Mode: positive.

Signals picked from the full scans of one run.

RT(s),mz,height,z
882,468.468,1.5e1,-
882,422.388,8.1e0,-
882,687.133,6.1e0,-
883,145.961,2.7e1,-
883,494.821,6.1e0,-
883,101.014,8.1e0,-
884,149.026,9.1e0,-
884,291.612,5.1e0,-
884,271.105,1.2e1,-
884,622.639,1.0e1,-
884,250.861,7.1e0,-
884,101.964,6.1e0,-
885,245.889,3.1e1,-
885,661.620,4.1e0,-
885,113.968,1.3e1,-
886,158.968,1.2e1,-
886,125.974,8.6e0,-
886,484.511,7.1e0,-
886,188.980,6.1e0,-
886,273.187,6.1e0,-
886,112.517,3.4e1,-
886,245.883,3.3e1,-
886,448.257,2.7e1,-
886,114.021,1.0e1,-
886,290.613,9.0e0,-
886,676.685,8.8e0,-
886,644.643,7.1e0,-
886,642.113,4.1e0,-
887,101.011,1.0e1,-
887,495.491,8.1e0,-
887,115.964,1.8e1,-
888,284.915,3.2e1,-
888,467.283,1.2e1,-
888,480.468,1.2e1,-
888,579.589,5.1e0,-
888,304.975,4.1e0,-
888,688.138,4.1e0,-
888,520.494,1.3e1,-
888,542.211,1.0e1,-
888,147.952,6.1e0,-
889,506.489,1.3e1,-
889,564.566,1.2e1,-
890,470.486,1.0e1,-
890,117.971,8.1e0,-
890,102.131,1.3e1,-
890,534.496,9.1e0,-
891,110.022,1.6e1,-
891,596.614,1.1e1,-
891,505.261,3.6e1,1
891,101.075,2.4e1,-
891,144.986,1.8e1,-
891,608.622,1.1e1,-
891,146.985,1.0e1,-
891,158.970,8.1e0,-
891,531.397,7.1e0,-
891,647.617,6.6e0,-
891,485.283,6.1e0,-
891,490.456,6.1e0,-
891,378.352,4.1e0,-
892,186.984,3.8e1,-
892,286.914,2.2e1,-
892,241.887,2.2e1,-
892,182.194,1.1e1,-
892,185.988,1.0e1,-
892,535.515,8.1e0,-
892,448.265,2.3e1,-
892,101.013,1.5e1,-
892,291.874,5.1e0,-
892,575.532,5.1e0,-
892,109.518,3.0e0,-
892,695.625,3.0e0,-
893,509.507,8.1e0,-
893,102.509,7.1e0,-
893,498.522,6.1e0,-
894,541.206,2.0e1,-
894,102.131,1.7e1,-
894,496.486,1.3e1,-
894,547.507,7.1e0,-
894,115.968,3.5e1,-
894,101.511,2.1e1,-
894,536.527,2.0e1,-
894,639.142,1.7e1,-
894,215.896,9.1e0,-
894,137.966,9.1e0,-
894,644.604,5.1e0,-
895,186.987,3.5e1,-
895,113.970,1.1e1,-
895,284.915,3.6e1,-
895,103.960,7.1e0,-
896,595.616,1.1e1,-
896,617.592,1.1e1,-
896,391.295,9.0e0,-
896,111.870,5.1e0,-
896,165.992,3.2e1,-
896,145.957,3.1e1,-
896,160.984,8.1e0,-
897,313.275,2.8e1,-
897,137.969,1.3e1,-
897,561.531,1.0e1,-
897,250.866,5.1e0,-
897,311.270,2.3e1,-
897,482.464,1.5e1,-
897,113.517,1.1e1,-
897,124.962,6.5e0,-
897,569.594,5.1e0,-
898,131.532,6.1e0,-
898,313.281,2.5e1,-
898,588.553,1.4e1,-
898,637.655,8.7e0,-
899,539.189,2.0e1,-
899,554.578,1.7e1,-
899,241.895,2.0e1,-
899,592.580,1.8e1,-
899,580.584,1.4e1,-
900,101.070,3.4e1,-
900,510.507,2.0e1,-
900,552.546,1.8e1,-
900,313.906,1.6e1,-
900,506.269,1.2e1,-
900,592.593,1.9e1,-
900,568.589,1.2e1,-
900,112.116,5.6e0,-
901,102.126,1.4e1,-
901,498.499,1.3e1,-
901,495.486,1.3e1,-
901,602.563,1.1e1,-
901,595.610,9.1e0,-
901,492.466,8.1e0,-
901,111.637,6.1e0,-
901,508.488,2.1e1,-
901,604.567,1.7e1,-
901,125.971,9.1e0,-
902,560.520,1.3e1,-
902,572.513,8.1e0,-
902,496.487,2.0e1,-
902,548.535,1.7e1,-
903,522.511,2.2e1,-
903,111.284,6.1e0,-
903,546.513,1.9e1,-
903,715.195,1.5e1,-
903,649.658,1.3e1,-
903,532.497,1.3e1,-
903,661.635,8.5e0,-
904,520.492,1.6e1,-
904,639.162,1.4e1,-
904,624.651,1.4e1,-
904,156.993,1.9e1,-
904,158.968,1.7e1,-
904,632.601,9.1e0,-
905,558.507,1.6e1,-
905,170.102,7.1e0,-
905,584.520,6.1e0,-
905,465.268,3.3e1,-
905,110.021,2.4e1,-
905,578.565,2.2e1,-
905,109.522,8.1e0,-
905,467.291,7.1e0,-
905,128.961,6.1e0,-
906,114.016,2.6e1,-
906,258.899,1.2e1,-
906,577.564,1.1e1,-
906,100.961,2.2e1,-
906,606.598,1.9e1,-
906,540.546,1.9e1,-
906,537.540,1.7e1,-
907,536.526,3.1e1,-
907,168.996,4.1e0,-
907,580.587,2.8e1,-
907,244.890,2.2e1,-
907,146.985,2.2e1,-
907,632.613,2.0e1,-
907,102.510,1.1e1,-
908,256.921,2.4e1,-
908,539.205,2.1e1,-
908,590.576,1.9e1,-
908,313.911,1.8e1,-
908,494.803,1.7e1,-
908,568.584,1.7e1,-
908,112.974,1.2e1,-
908,111.278,9.1e0,-
908,548.526,2.5e1,-
908,512.529,1.7e1,-
908,648.634,1.6e1,-
908,113.521,1.3e1,-
908,623.634,1.2e1,-
908,692.701,9.1e0,-
908,109.518,6.1e0,-
909,522.505,3.2e1,-
909,138.982,3.2e1,-
909,338.342,2.2e1,-
909,551.542,1.7e1,-
909,582.605,1.6e1,-
909,570.500,8.5e0,-
910,607.617,1.3e1,-
910,183.964,1.0e1,-
910,114.518,5.1e0,-
910,142.994,2.8e1,-
910,566.563,1.9e1,-
910,586.533,1.1e1,-
910,149.940,8.8e0,-
